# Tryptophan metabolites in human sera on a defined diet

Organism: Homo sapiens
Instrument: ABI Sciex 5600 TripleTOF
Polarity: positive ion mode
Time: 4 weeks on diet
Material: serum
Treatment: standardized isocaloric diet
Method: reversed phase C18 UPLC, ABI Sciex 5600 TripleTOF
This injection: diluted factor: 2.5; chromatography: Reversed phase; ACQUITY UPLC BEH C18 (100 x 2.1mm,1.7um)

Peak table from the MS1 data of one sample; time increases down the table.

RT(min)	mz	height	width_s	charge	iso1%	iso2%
8.82	229.167	1.1e5	7	1	16	-
8.82	269.165	9.9e4	7	1	15	-
8.82	247.181	8.8e3	7	1	14	6
8.82	171.118	7.4e3	7	-	-	-
8.82	300.099	7.1e3	7	1	26	-
8.82	125.107	3.4e3	9	-	-	-
8.82	285.138	2.1e3	9	-	-	-
8.82	291.150	1.5e3	12	-	-	-
8.82	303.108	1.5e3	16	-	-	-
8.82	211.155	1.3e3	9	-	-	-
8.82	341.132	1.1e3	11	-	-	-
8.82	97.108	1.0e3	7	-	-	-
8.93	314.268	5.8e3	9	-	-	-
8.97	130.978	1.4e3	74	-	-	-
9.05	200.185	1.4e4	11	1	16	-
9.05	222.169	1.4e4	11	1	17	-
9.05	183.156	6.5e3	9	1	14	-
9.05	139.124	1.6e3	11	-	-	-
9.05	240.182	1.5e3	14	-	-	-
9.09	165.143	2.1e3	9	-	-	-
9.09	147.130	1.2e3	9	1	12	-
9.20	341.232	1.5e3	12	-	-	-
9.35	212.185	9.4e4	7	-	-	-
9.35	252.183	4.2e4	7	-	-	-
9.35	230.199	2.5e4	7	-	-	-
9.35	194.173	8.6e3	7	-	-	-
9.35	273.200	1.3e3	9	-	-	-
9.35	149.146	1.3e3	14	-	-	-
9.43	223.117	1.0e4	7	1	18	-
9.43	201.133	4.0e3	7	-	-	-
9.43	115.049	1.9e3	7	-	-	-
9.43	87.050	9.3e2	7	-	-	-
9.55	369.318	3.1e3	12	-	-	-
9.55	292.221	1.6e3	11	1	29	-
9.55	352.286	1.3e3	12	-	-	-
9.55	250.168	9.8e2	16	-	-	-
9.55	409.316	9.7e2	16	-	-	-
9.58	341.233	1.2e3	18	-	-	-
9.66	283.183	2.6e4	7	1	18	-
9.66	243.185	1.8e4	7	-	-	-
9.66	261.198	8.4e3	7	-	-	-
9.70	157.101	3.0e3	9	-	-	-
9.70	314.116	2.1e3	9	-	-	-
9.70	225.172	1.3e3	11	-	-	-
9.74	327.215	1.8e4	9	1	19	-
9.74	287.218	1.3e4	7	1	19	-
9.74	229.168	1.6e3	7	1	15	-
9.74	350.294	1.5e3	21	-	-	-
9.78	347.271	1.5e4	9	-	-	-
9.78	325.286	1.4e4	9	-	-	-
9.78	96.969	2.5e3	32	-	-	-
9.78	158.976	1.8e3	108	-	-	-
9.78	112.965	1.6e3	37	-	-	-
9.78	124.976	9.5e2	37	-	-	-
9.81	316.284	5.8e3	7	-	-	-
9.81	212.042	3.5e3	9	-	-	-
9.81	144.151	1.7e3	7	-	-	-
9.89	243.185	2.7e4	9	1	16	-
9.89	283.183	2.0e4	9	1	17	-
9.89	327.215	1.9e4	7	1	19	5
9.89	287.217	1.2e4	7	-	-	-
10.01	225.134	6.5e3	14	-	-	-
10.01	185.135	4.4e3	9	-	-	-
10.01	125.107	2.3e3	9	-	-	-
10.01	153.105	1.2e3	11	-	-	-
10.04	153.141	1.2e3	11	-	-	-
10.16	353.320	1.9e3	9	-	-	-
10.16	393.318	1.8e3	7	-	-	-
10.20	383.335	2.2e3	9	-	-	-
10.24	340.212	1.0e3	9	-	-	-
10.35	295.184	1.8e3	21	1	19	-
10.35	327.215	1.2e3	14	-	-	-
10.35	255.186	1.1e3	14	-	-	-
10.35	315.169	1.0e3	14	-	-	-
10.35	273.199	9.5e2	11	-	-	-
10.43	214.202	3.8e4	9	1	14	1
10.43	236.187	3.3e4	12	1	14	1
10.43	277.071	3.3e4	9	-	-	-
10.43	279.069	1.2e4	9	-	-	-
10.43	197.174	1.0e4	9	1	13	-
10.43	383.335	4.6e3	9	-	-	-
10.43	179.161	4.4e3	9	1	14	-
10.43	237.135	3.0e3	9	1	19	-
10.43	254.200	2.7e3	14	-	-	-
10.43	161.148	2.5e3	9	1	12	-
10.43	215.150	2.4e3	9	-	-	-
10.43	213.168	1.2e3	14	-	-	-
10.50	226.204	3.6e4	9	1	16	-
10.50	266.201	1.7e4	9	-	-	-
10.50	244.217	1.1e4	9	-	-	-
10.50	407.335	1.3e3	16	-	-	-
10.50	252.183	1.1e3	9	-	-	-
10.58	355.249	2.2e3	9	-	-	-
10.58	60.048	9.0e2	34	-	-	-
10.66	68.016	1.2e3	94	-	-	-
10.70	301.232	1.6e3	14	-	-	-
10.73	361.286	6.7e3	9	1	22	-
10.73	369.233	6.5e3	16	1	21	-
10.73	387.246	4.6e3	14	-	-	-
10.73	339.302	3.1e3	18	-	-	-
10.81	257.201	1.7e5	7	-	-	-
10.81	297.199	1.6e5	7	1	29	-
10.81	275.214	1.3e5	7	-	-	-
10.81	171.118	1.8e4	12	-	-	-
10.81	239.189	5.6e3	9	-	-	-
10.81	125.107	4.3e3	7	-	-	-
10.81	221.176	1.4e3	12	-	-	-
10.85	328.134	6.1e3	9	-	-	-
10.85	320.279	4.7e3	12	-	-	-
10.85	313.175	4.1e3	12	-	-	-
11.00	246.179	5.1e3	14	-	-	-
11.00	407.335	4.2e3	16	-	-	-
11.00	341.232	3.1e3	16	1	26	-
11.00	367.338	2.6e3	16	1	28	-
11.00	215.150	2.4e3	7	-	-	-
11.00	301.234	1.3e3	11	-	-	-
11.00	455.279	9.1e2	14	-	-	-
11.08	257.203	2.2e4	9	1	14	-
11.08	297.201	1.9e4	9	-	-	-
11.08	328.133	1.5e3	14	-	-	-
11.12	324.215	2.5e3	18	1	24	-
11.19	262.207	2.2e3	11	-	-	-
11.19	283.183	1.9e3	14	1	17	-
11.19	240.222	1.2e3	14	-	-	-
11.19	243.185	8.8e2	18	-	-	-
11.27	242.310	1.1e3	9	-	-	-
11.27	213.170	9.3e2	9	-	-	-
11.31	381.279	4.3e3	9	-	-	-
11.31	158.976	1.4e3	14	-	-	-
11.35	397.228	2.3e3	9	-	-	-
11.35	96.968	1.5e3	18	-	-	-
11.35	68.016	1.2e3	32	-	-	-
11.35	448.357	9.9e2	12	-	-	-
11.35	130.978	9.0e2	16	-	-	-
11.39	367.340	2.3e3	9	1	41	-
11.39	407.334	2.2e3	9	-	-	-
11.39	310.273	1.7e3	12	-	-	-
11.39	309.202	1.2e3	11	-	-	-
11.39	352.288	1.2e3	9	-	-	-
11.39	186.077	1.1e3	14	1	14	-
11.39	199.154	1.1e3	11	-	-	-
11.39	389.297	1.0e3	14	-	-	-
11.39	124.975	8.8e2	16	-	-	-
11.42	375.305	6.7e3	9	1	26	-
11.42	354.322	1.3e3	7	-	-	-
11.50	311.182	3.5e3	7	-	-	-
11.50	296.291	9.7e2	21	-	-	-
11.54	485.293	1.9e3	9	1	24	-
11.54	445.296	8.9e2	9	1	43	-
11.58	240.221	1.0e4	7	-	-	-
11.58	441.261	4.4e3	16	1	19	-
11.58	369.267	2.6e3	9	-	-	-
11.58	329.269	2.1e3	14	-	-	-
11.58	401.263	1.8e3	16	1	29	-
11.65	375.305	5.3e3	9	-	-	-
11.65	158.169	1.9e3	7	-	-	-
11.73	229.167	1.2e4	9	-	-	-
11.73	355.249	1.2e4	16	1	22	-
11.73	228.220	1.1e4	11	1	11	-
11.73	250.204	9.9e3	14	1	13	-
11.73	315.252	5.1e3	16	1	21	5
11.73	251.152	2.0e3	11	-	-	-
11.73	211.191	1.9e3	14	-	-	-
11.73	193.178	1.3e3	11	1	21	-
11.73	268.218	9.4e2	18	-	-	-
11.81	292.221	2.9e3	14	-	-	-
11.81	336.290	2.9e3	16	-	-	-
11.81	369.232	1.8e3	18	-	-	-
11.81	296.291	1.5e3	9	-	-	-
11.81	421.353	1.4e3	16	-	-	-
11.81	194.135	1.3e3	12	-	-	-
11.81	381.355	9.6e2	9	-	-	-
11.85	411.288	1.9e3	16	1	35	-
11.85	429.299	1.5e3	14	-	-	-
11.88	311.217	4.4e4	7	1	19	-
11.88	271.219	2.8e4	7	1	17	-
11.88	289.233	1.4e4	9	-	-	-
11.88	145.135	3.7e3	9	1	9	-
11.88	257.098	1.8e3	9	-	-	-
11.92	383.248	3.0e3	18	1	16	-
11.92	185.135	1.8e3	9	-	-	-
11.92	343.250	1.8e3	14	1	18	-
11.96	264.222	1.5e3	7	-	-	-
11.96	350.271	9.6e2	18	-	-	-
12.00	211.155	2.7e3	7	-	-	-
12.00	255.186	2.6e3	14	-	-	-
12.00	277.173	2.6e3	14	-	-	-
12.00	251.153	1.9e3	9	-	-	-
12.00	299.173	1.9e3	7	1	25	-
12.00	262.206	1.2e3	7	-	-	-
12.04	455.278	1.0e4	9	1	23	5
12.04	415.282	4.6e3	9	1	26	-
12.04	336.289	2.3e3	18	1	24	-
12.04	296.291	8.8e2	9	-	-	-
12.08	338.232	1.8e3	12	1	20	-
12.11	389.322	2.6e4	9	-	-	-
12.11	367.338	1.1e4	9	-	-	-
12.11	311.218	4.0e3	9	1	17	-
12.11	271.219	3.9e3	14	-	-	-
12.15	257.203	6.3e3	14	1	17	-
12.15	342.318	3.4e3	18	-	-	-
12.15	371.248	2.3e3	12	-	-	-
12.15	309.166	2.2e3	14	-	-	-
12.15	441.298	2.2e3	7	-	-	-
12.15	122.107	2.1e3	11	1	16	-
12.15	186.077	1.4e3	16	-	-	-
12.15	352.286	1.3e3	25	1	21	-
12.15	325.197	1.3e3	21	-	-	-
12.15	221.177	1.2e3	11	-	-	-
12.15	373.315	1.2e3	21	-	-	-
12.15	381.352	9.5e2	9	-	-	-
12.15	239.189	8.8e2	9	-	-	-
12.19	276.224	3.5e3	16	-	-	-
12.19	334.273	2.1e3	23	-	-	-
12.19	359.282	1.9e3	11	-	-	-
12.23	443.315	2.3e4	16	-	-	-
12.23	483.314	2.1e4	7	1	31	-
12.23	425.300	8.2e3	11	-	-	-
12.23	245.104	2.9e3	7	-	-	-
12.23	462.329	2.7e3	11	-	-	-
12.23	323.219	2.1e3	16	-	-	-
12.23	149.036	1.6e3	9	-	-	-
12.23	177.074	1.2e3	7	-	-	-
12.23	281.203	9.5e2	16	-	-	-
12.27	389.322	2.5e4	9	1	27	7
12.27	367.338	1.0e4	9	1	26	-
12.27	403.312	1.8e3	14	1	20	-
12.27	350.293	1.3e3	25	-	-	-
12.34	254.238	8.4e3	14	1	24	-
12.34	397.266	4.1e3	14	1	25	-
12.34	357.267	2.1e3	21	-	-	-
12.34	447.344	1.2e3	18	-	-	-
12.34	435.367	1.2e3	9	-	-	-
12.42	229.168	1.3e4	7	-	-	-
12.42	251.153	2.2e3	7	-	-	-
12.42	477.350	1.7e3	12	-	-	-
12.46	425.264	6.2e3	7	-	-	-
12.46	369.267	3.5e3	18	1	27	-
12.46	385.266	2.4e3	7	-	-	-
12.46	329.269	1.4e3	14	-	-	-
12.46	404.283	1.4e3	14	-	-	-
12.46	253.169	9.6e2	11	-	-	-
12.54	469.296	1.4e4	7	1	25	4
12.54	429.298	1.3e4	7	1	26	8
12.54	264.222	5.2e3	7	-	-	-
12.54	242.237	4.8e3	7	1	20	-
12.54	409.314	3.2e3	11	-	-	-
12.54	387.330	1.6e3	9	-	-	-
12.54	411.283	1.1e3	16	-	-	-
12.54	464.339	1.1e3	11	-	-	-
12.54	440.326	9.2e2	11	-	-	-
12.57	325.235	7.4e4	9	1	18	-
12.57	285.237	4.6e4	7	-	-	-
12.57	303.250	2.3e4	11	-	-	-
12.57	450.374	4.1e3	7	-	-	-
12.57	472.359	2.0e3	7	-	-	-
12.57	338.303	1.0e3	18	-	-	-
12.61	403.340	5.3e3	11	-	-	-
12.61	381.355	3.9e3	9	1	26	-
12.61	357.320	2.0e3	16	-	-	-
12.61	294.275	1.5e3	9	-	-	-
12.61	368.282	1.5e3	14	-	-	-
12.65	286.175	1.7e3	9	1	19	-
12.65	276.224	9.1e2	16	-	-	-
12.69	339.216	1.3e4	7	-	-	-
12.69	257.202	2.5e3	16	1	17	-
12.69	349.029	1.5e3	7	-	-	-
12.69	329.043	1.5e3	7	-	-	-
12.69	351.027	1.5e3	7	-	-	-
12.69	327.045	1.3e3	12	-	-	-
12.73	487.348	1.0e3	11	-	-	-
12.77	378.285	1.3e4	12	1	20	4
12.77	439.281	1.2e4	9	-	-	-
12.77	483.313	8.4e3	9	-	-	-
12.77	209.138	8.0e3	7	-	-	-
12.77	443.315	6.7e3	12	1	26	-
12.77	311.217	5.3e3	12	-	-	-
12.77	229.167	5.1e3	9	-	-	-
12.77	243.185	5.0e3	14	-	-	-
12.77	417.296	4.7e3	14	1	23	-
12.77	265.170	2.3e3	14	-	-	-
12.77	411.283	2.2e3	12	-	-	-
12.77	371.285	1.8e3	9	1	26	-
12.77	338.305	1.8e3	25	-	-	-
12.77	316.320	1.4e3	12	-	-	-
12.84	383.284	6.8e4	7	-	-	-
12.84	268.257	3.3e3	11	-	-	-
12.84	241.205	1.9e3	9	-	-	-
12.84	308.254	1.9e3	9	-	-	-
12.88	424.391	9.4e3	11	-	-	-
12.88	339.253	3.8e3	11	-	-	-
12.88	461.361	3.4e3	9	-	-	-
12.88	465.296	1.4e3	14	-	-	-
12.92	423.332	1.1e4	7	-	-	-
12.92	401.348	8.9e3	11	-	-	-
12.92	395.372	5.8e3	9	-	-	-
12.92	230.199	9.0e2	14	-	-	-
12.92	214.202	9.0e2	16	-	-	-
12.96	342.317	6.0e3	34	2	46	-
12.96	373.299	1.9e3	7	-	-	-
12.96	366.267	1.3e3	21	-	-	-
13.00	296.291	1.5e3	16	-	-	-
13.00	329.268	1.2e3	9	-	-	-
13.00	239.188	9.6e2	9	-	-	-
13.03	387.238	2.8e4	7	-	-	-
13.03	339.252	9.0e3	11	1	20	-
13.03	256.254	6.8e3	12	1	16	-
13.03	299.254	4.9e3	11	-	-	-
13.03	278.239	4.1e3	9	-	-	-
13.03	317.267	3.0e3	16	-	-	-
13.03	454.304	1.6e3	12	-	-	-
13.03	298.307	1.1e3	14	-	-	-
13.07	415.259	2.1e4	9	-	-	-
13.07	497.330	1.9e4	9	1	44	6
13.07	437.244	1.5e4	7	-	-	-
13.07	457.333	1.2e4	9	-	-	-
13.07	492.372	1.8e3	12	-	-	-
13.11	425.301	4.6e3	9	-	-	-
13.11	475.345	3.9e3	12	-	-	-
13.11	336.288	2.8e3	16	-	-	-
13.11	314.304	1.5e3	14	1	20	-
13.15	195.121	2.6e3	11	1	14	-
13.15	385.303	2.2e3	9	-	-	-
13.15	167.086	2.0e3	11	1	12	-
13.15	56.053	1.3e3	16	-	-	-
13.15	469.344	9.2e2	16	2	37	-
13.19	468.362	3.4e3	16	-	-	-
13.19	353.233	1.6e3	9	-	-	-
13.19	122.107	1.3e3	44	-	-	-
13.19	439.318	1.2e3	14	-	-	-
13.19	414.318	9.8e2	46	1	35	-
13.19	249.210	9.4e2	11	-	-	-
13.23	415.365	2.2e3	9	-	-	-
13.23	437.350	2.1e3	14	1	28	-
13.23	60.048	1.7e3	41	-	-	-
13.23	381.280	1.5e3	21	-	-	-
13.23	357.342	1.2e3	46	1	16	-
13.26	380.299	3.3e4	7	-	-	-
13.26	431.375	1.2e4	9	-	-	-
13.26	397.302	3.8e3	9	1	26	-
13.26	410.393	2.5e3	7	-	-	-
13.26	339.253	2.2e3	11	-	-	-
13.30	467.316	2.2e4	7	-	-	-
13.30	428.323	2.3e3	7	-	-	-
13.30	447.337	1.2e3	7	-	-	-
13.34	468.362	5.3e4	7	1	29	-
13.34	257.202	3.8e4	9	1	25	-
13.34	279.188	1.1e4	7	-	-	-
13.34	278.278	1.0e4	9	-	-	-
13.34	318.276	9.3e3	9	1	22	-
13.34	471.350	7.7e3	9	1	27	-
13.34	171.118	3.3e3	12	-	-	-
13.34	261.250	1.8e3	9	-	-	-
13.34	461.343	1.5e3	9	-	-	-
13.34	423.248	1.1e3	11	-	-	-
13.34	125.106	9.8e2	16	-	-	-
13.38	489.363	8.3e3	9	-	-	-
13.38	398.260	7.2e3	11	1	24	7
13.38	475.379	5.4e3	9	-	-	-
13.38	414.347	4.0e3	7	-	-	-
13.38	318.227	2.4e3	9	1	24	-
13.38	336.289	1.7e3	9	-	-	-
13.38	453.394	1.6e3	9	-	-	-
13.38	470.422	1.1e3	11	-	-	-
13.38	491.361	1.0e3	28	-	-	-
13.42	439.317	5.6e3	9	-	-	-
13.42	399.319	2.7e3	9	-	-	-
13.42	476.351	2.6e3	14	-	-	-
13.42	432.357	2.3e3	11	-	-	-
13.42	353.269	2.3e3	9	1	25	-
13.42	454.337	2.2e3	14	2	44	-
13.42	275.191	1.7e3	14	-	-	-
13.42	498.368	1.4e3	12	2	58	-
13.42	214.202	1.0e3	12	-	-	-
13.42	451.858	9.5e2	11	-	-	-
13.42	172.150	9.2e2	14	1	16	-
13.46	382.315	2.9e3	9	-	-	-
13.46	431.348	2.2e3	9	-	-	-
13.46	429.422	1.8e3	30	1	31	-
13.49	410.305	2.6e3	9	2	45	-
13.49	432.321	2.5e3	11	2	48	-
13.49	270.272	2.5e3	7	-	-	-
13.49	292.256	2.2e3	9	-	-	-
13.49	294.275	1.9e3	11	1	29	-
13.49	316.259	1.8e3	11	-	-	-
13.49	388.289	1.5e3	11	2	54	-
13.49	421.331	8.9e2	11	1	20	-
13.53	357.319	9.1e3	9	-	-	-
13.53	413.185	3.7e3	9	1	21	-
13.53	271.235	3.0e3	9	-	-	-
13.53	487.372	2.6e3	7	-	-	-
13.53	351.202	2.2e3	7	-	-	-
13.53	451.367	1.6e3	14	-	-	-
13.53	430.346	1.5e3	9	-	-	-
13.53	452.328	1.4e3	16	-	-	-
13.53	375.332	9.0e2	14	-	-	-
13.57	494.382	6.3e4	7	1	31	-
13.57	280.294	1.9e4	9	1	22	2
13.57	320.292	9.9e3	9	1	22	-
13.57	315.251	2.7e3	14	-	-	-
